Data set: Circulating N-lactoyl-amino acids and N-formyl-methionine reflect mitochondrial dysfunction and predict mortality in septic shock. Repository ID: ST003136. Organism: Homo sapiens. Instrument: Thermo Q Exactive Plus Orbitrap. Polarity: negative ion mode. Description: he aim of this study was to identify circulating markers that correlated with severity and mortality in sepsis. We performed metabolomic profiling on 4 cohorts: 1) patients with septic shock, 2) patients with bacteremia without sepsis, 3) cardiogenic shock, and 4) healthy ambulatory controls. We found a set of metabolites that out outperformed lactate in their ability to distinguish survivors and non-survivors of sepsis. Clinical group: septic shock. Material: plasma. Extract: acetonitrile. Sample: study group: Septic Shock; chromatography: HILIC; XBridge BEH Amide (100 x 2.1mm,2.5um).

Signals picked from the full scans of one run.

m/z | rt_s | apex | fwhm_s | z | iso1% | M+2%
157.087 | 91 | 1.5e6 | 7 | 1 | 10 | -
840.576 | 91 | 1.3e6 | 6 | 1 | 42 | -
424.282 | 91 | 1.3e6 | 5 | 1 | 19 | -
224.804 | 91 | 1.2e6 | 6 | - | - | -
354.204 | 91 | 1.2e6 | 5 | 1 | 20 | -
230.078 | 92 | 8.1e7 | 6 | 1 | 9 | 1
150.056 | 92 | 6.4e7 | 6 | 1 | 9 | -
126.031 | 92 | 4.5e7 | 6 | 1 | 4 | -
170.057 | 92 | 2.3e7 | 6 | 1 | 7 | -
140.047 | 92 | 7.5e6 | 7 | 1 | 5 | 8
239.165 | 92 | 3.6e6 | 8 | 1 | 13 | -
213.063 | 92 | 2.5e6 | 6 | 1 | 10 | -
123.902 | 92 | 2.3e6 | 7 | - | - | -
110.036 | 92 | 1.7e6 | 6 | - | - | -
169.123 | 93 | 2.6e7 | 6 | 1 | 11 | -
157.123 | 93 | 9.0e6 | 5 | 1 | 9 | -
429.301 | 93 | 7.4e6 | 6 | 1 | 30 | -
340.188 | 93 | 3.1e6 | 6 | 1 | 17 | -
816.577 | 93 | 2.6e6 | 8 | 1 | 50 | -
284.223 | 93 | 1.4e6 | 5 | - | - | -
435.203 | 93 | 1.3e6 | 6 | 1 | 30 | -
216.063 | 93 | 1.1e6 | 8 | 1 | 8 | -
557.363 | 93 | 1.0e6 | 5 | 1 | 36 | -
215.165 | 94 | 5.6e6 | 6 | 1 | 12 | -
279.614 | 94 | 2.2e6 | 6 | 2 | 30 | -
818.592 | 94 | 1.7e6 | 8 | 1 | 44 | 12
135.056 | 94 | 1.4e6 | 19 | 1 | 7 | -
165.092 | 95 | 1.9e7 | 3 | 1 | 11 | -
213.150 | 95 | 1.4e7 | 5 | 1 | 13 | -
148.040 | 95 | 4.7e6 | 5 | 1 | 9 | 8
241.087 | 95 | 4.4e6 | 3 | 1 | 16 | -
167.108 | 95 | 4.3e6 | 6 | 1 | 11 | 4
101.025 | 95 | 2.2e6 | 8 | - | - | -
155.108 | 95 | 1.3e6 | 5 | - | - | -
336.157 | 95 | 9.9e5 | 6 | - | - | -
143.108 | 97 | 2.3e7 | 3 | 1 | 9 | -
280.622 | 97 | 1.1e7 | 5 | 2 | 30 | -
187.134 | 97 | 9.3e6 | 5 | 1 | 11 | -
186.052 | 97 | 7.2e6 | 5 | 1 | 7 | -
426.266 | 97 | 6.1e6 | 3 | 1 | 29 | -
112.015 | 97 | 4.9e6 | 5 | - | - | -
246.073 | 97 | 4.7e6 | 5 | 1 | 8 | -
201.150 | 97 | 2.7e6 | 5 | - | - | -
445.296 | 97 | 2.4e6 | 5 | 1 | 30 | -
185.118 | 97 | 2.3e6 | 6 | 1 | 10 | -
449.328 | 97 | 2.1e6 | 3 | 1 | 29 | -
494.259 | 97 | 1.8e6 | 3 | 1 | 30 | -
253.145 | 97 | 1.6e6 | 5 | - | - | -
432.312 | 97 | 1.5e6 | 3 | 1 | 22 | -
168.042 | 97 | 1.5e6 | 7 | - | - | -
211.134 | 97 | 1.4e6 | 5 | 1 | 12 | -
496.274 | 97 | 1.2e6 | 6 | 1 | 27 | -
107.050 | 97 | 1.1e6 | 6 | - | - | -
537.416 | 97 | 1.0e6 | 5 | 1 | 32 | -
498.291 | 98 | 6.7e7 | 6 | 1 | 29 | 3
316.115 | 98 | 2.4e6 | 6 | - | - | -
129.056 | 99 | 8.0e7 | 8 | 1 | 7 | 1
283.109 | 99 | 6.4e6 | 14 | 1 | 17 | 1
141.092 | 100 | 1.2e6 | 17 | 1 | 7 | -
481.281 | 100 | 9.5e5 | 6 | 1 | 26 | -
416.063 | 101 | 2.2e6 | 13 | 1 | 12 | -
254.623 | 101 | 2.2e6 | 5 | 2 | 29 | -
328.162 | 102 | 2.1e6 | 6 | 2 | 37 | -
554.347 | 102 | 2.0e6 | 5 | 1 | 27 | -
146.966 | 102 | 1.0e6 | 4 | - | - | -
255.631 | 104 | 3.9e6 | 6 | 2 | 30 | -
87.009 | 105 | 3.3e6 | 5 | - | - | -
90.019 | 105 | 2.2e6 | 5 | - | - | -
146.966 | 105 | 1.8e6 | 5 | - | - | -
179.058 | 108 | 1.6e6 | 15 | 1 | 8 | -
87.009 | 111 | 5.2e6 | 11 | 1 | 4 | 1
90.019 | 111 | 3.6e6 | 10 | - | - | -
114.020 | 111 | 1.1e6 | 12 | 1 | 5 | -
115.040 | 117 | 1.3e7 | 17 | 1 | 6 | 1
254.982 | 117 | 2.4e6 | 8 | 1 | 6 | 4
115.076 | 118 | 2.1e6 | 16 | 1 | 6 | -
165.056 | 122 | 4.2e6 | 21 | 1 | 10 | -
159.103 | 122 | 1.4e6 | 25 | 1 | 9 | -
78.919 | 123 | 9.0e6 | 6 | - | - | -
142.917 | 123 | 1.2e6 | 5 | - | - | -
80.917 | 125 | 9.8e6 | 4 | - | - | -
178.844 | 126 | 1.7e6 | 16 | - | - | -
180.842 | 126 | 1.7e6 | 16 | - | - | -
80.917 | 129 | 1.2e7 | 10 | - | - | -
142.917 | 129 | 1.6e6 | 7 | - | - | -
140.919 | 129 | 1.6e6 | 11 | - | - | -
78.919 | 130 | 1.0e7 | 6 | - | - | -
141.017 | 130 | 2.6e6 | 46 | - | - | -
133.066 | 130 | 2.0e6 | 9 | - | - | -
121.030 | 130 | 1.9e6 | 19 | 1 | 8 | -
72.993 | 130 | 1.1e6 | 17 | 1 | 3 | -
101.025 | 133 | 4.4e6 | 6 | - | - | -
182.825 | 133 | 1.9e6 | 13 | - | - | -
78.919 | 134 | 9.5e6 | 7 | - | - | -
133.066 | 134 | 2.2e6 | 12 | - | - | -
151.051 | 134 | 1.2e6 | 13 | 1 | 8 | -
80.917 | 135 | 1.1e7 | 8 | - | - | -
221.118 | 135 | 2.3e6 | 21 | 1 | 16 | -
117.071 | 135 | 9.5e5 | 21 | 1 | 11 | -
101.025 | 137 | 4.8e6 | 13 | 1 | 5 | 1
420.158 | 139 | 4.2e6 | 12 | 1 | 21 | 3
107.051 | 139 | 1.4e6 | 18 | - | - | -
360.137 | 140 | 1.3e6 | 11 | 1 | 18 | -
174.056 | 142 | 1.4e6 | 18 | - | - | -
204.067 | 142 | 1.3e6 | 20 | 1 | 12 | -
116.929 | 142 | 9.8e5 | 11 | - | - | -
131.071 | 146 | 6.3e6 | 22 | 1 | 7 | -
115.040 | 150 | 1.2e6 | 8 | - | - | -
255.631 | 153 | 5.8e6 | 7 | 2 | 27 | -
328.162 | 153 | 2.8e6 | 8 | 2 | 38 | -
512.269 | 153 | 2.7e6 | 8 | 1 | 51 | -
287.612 | 153 | 1.5e6 | 7 | 2 | 34 | -
115.040 | 153 | 1.4e6 | 12 | 1 | 5 | 4
465.322 | 153 | 1.3e6 | 8 | 1 | 30 | 5
657.332 | 153 | 1.1e6 | 9 | 1 | 43 | 10
321.041 | 154 | 3.3e7 | 12 | 1 | 11 | 4
251.013 | 154 | 2.0e7 | 12 | 1 | 11 | 4
288.620 | 154 | 1.9e7 | 9 | 2 | 31 | -
167.028 | 154 | 1.5e7 | 12 | 1 | 8 | 4
277.051 | 154 | 9.7e6 | 12 | 1 | 11 | 4
87.009 | 154 | 6.6e6 | 4 | - | - | -
207.023 | 154 | 5.3e6 | 13 | 1 | 9 | 5
902.337 | 154 | 5.1e6 | 14 | 1 | 47 | 22
127.008 | 154 | 4.3e6 | 7 | 1 | 3 | 4
143.003 | 154 | 3.9e6 | 13 | 1 | 4 | 5
907.053 | 154 | 3.1e6 | 13 | 1 | 39 | 32
285.207 | 154 | 1.5e6 | 16 | 1 | 19 | -
168.012 | 154 | 1.1e6 | 13 | 1 | 11 | 7
691.029 | 154 | 9.7e5 | 8 | 2 | 47 | -
178.044 | 154 | 9.6e5 | 13 | 1 | 12 | -
448.307 | 155 | 2.0e8 | 12 | 1 | 29 | 5
514.284 | 155 | 1.2e7 | 12 | 1 | 29 | 4
233.061 | 155 | 3.1e6 | 12 | 1 | 12 | 4
898.624 | 155 | 1.6e6 | 15 | 1 | 36 | -
289.617 | 155 | 1.4e6 | 9 | 2 | 31 | -
75.009 | 155 | 1.3e6 | 13 | - | - | -
87.009 | 157 | 3.4e7 | 15 | 1 | 3 | 1
245.093 | 158 | 3.0e6 | 12 | 1 | 14 | -
149.028 | 158 | 2.6e6 | 12 | 1 | 6 | 6
90.019 | 159 | 2.5e7 | 9 | - | - | -
897.621 | 159 | 2.6e6 | 14 | - | - | -
484.283 | 160 | 2.0e6 | 15 | 1 | 28 | 30
511.302 | 164 | 1.5e6 | 12 | 1 | 29 | 5
87.009 | 169 | 2.2e7 | 14 | - | - | -
131.071 | 169 | 1.6e6 | 6 | - | - | -
90.019 | 173 | 1.6e7 | 15 | - | - | -
117.056 | 175 | 5.8e7 | 26 | 1 | 5 | 1
131.071 | 175 | 1.8e6 | 7 | - | - | -
448.296 | 175 | 1.4e6 | 11 | - | - | -
131.071 | 182 | 2.1e6 | 6 | 1 | 7 | -
101.061 | 184 | 1.2e6 | 41 | - | - | -
141.017 | 186 | 4.2e6 | 30 | 1 | 4 | -
83.025 | 186 | 1.1e6 | 30 | 1 | 4 | -
136.892 | 190 | 1.1e6 | 6 | - | - | -
581.241 | 191 | 1.9e6 | 11 | 1 | 37 | 7
279.039 | 192 | 4.1e7 | 8 | 1 | 10 | 31
191.020 | 192 | 9.9e6 | 13 | 1 | 7 | 1
129.019 | 192 | 7.2e6 | 13 | 1 | 5 | 1
135.031 | 192 | 6.8e6 | 7 | 1 | 6 | -
94.925 | 192 | 5.3e6 | 14 | - | - | -
134.895 | 192 | 3.6e6 | 16 | - | - | -
96.922 | 192 | 1.0e6 | 5 | - | - | -
150.887 | 192 | 9.9e5 | 8 | - | - | -
92.928 | 193 | 7.8e6 | 13 | - | - | -
188.035 | 193 | 1.3e6 | 9 | 1 | 15 | -
96.970 | 193 | 1.1e6 | 12 | - | - | -
484.284 | 194 | 2.0e7 | 9 | 1 | 29 | 31
177.023 | 194 | 2.2e6 | 12 | 1 | 7 | 4
178.051 | 194 | 1.1e6 | 10 | 1 | 11 | -
112.052 | 195 | 1.9e7 | 10 | 1 | 5 | -
267.109 | 195 | 8.4e6 | 10 | 1 | 12 | 2
162.842 | 195 | 1.4e6 | 17 | - | - | -
477.104 | 195 | 1.3e6 | 15 | 1 | 25 | 6
243.064 | 197 | 5.2e7 | 9 | 1 | 9 | 31
148.028 | 197 | 6.9e6 | 9 | 1 | 5 | 35
164.840 | 197 | 1.1e6 | 17 | - | - | -
207.087 | 197 | 9.8e5 | 10 | 1 | 11 | -
181.051 | 198 | 3.1e7 | 14 | 1 | 10 | 1
164.058 | 200 | 1.3e6 | 9 | 1 | 9 | -
281.055 | 204 | 5.4e6 | 10 | 1 | 10 | 32
92.928 | 206 | 7.5e6 | 27 | - | - | -
89.025 | 209 | 2.4e6 | 24 | - | - | -
75.009 | 219 | 2.2e6 | 9 | - | - | -
198.954 | 219 | 9.8e5 | 24 | - | - | -
241.120 | 220 | 1.2e6 | 6 | 1 | 13 | -
263.628 | 221 | 4.2e6 | 7 | 2 | 28 | -
103.040 | 221 | 3.9e6 | 10 | - | - | -
528.264 | 221 | 2.7e6 | 7 | 1 | 30 | 4
263.104 | 222 | 3.5e6 | 5 | 1 | 14 | -
106.059 | 224 | 4.2e6 | 4 | - | - | -
102.020 | 224 | 3.5e6 | 11 | 1 | 7 | 3
117.019 | 224 | 1.4e6 | 11 | 1 | 5 | 4
116.035 | 224 | 1.2e6 | 12 | 1 | 8 | 10
70.946 | 224 | 1.0e6 | 25 | - | - | -
72.943 | 224 | 9.9e5 | 26 | - | - | -
124.991 | 225 | 1.5e7 | 4 | 1 | 2 | 4
215.073 | 225 | 1.2e7 | 4 | 1 | 10 | -
218.092 | 225 | 9.3e6 | 4 | 1 | 8 | -
104.044 | 225 | 3.2e6 | 6 | 1 | 5 | -
75.009 | 225 | 3.1e6 | 11 | 1 | 2 | 17
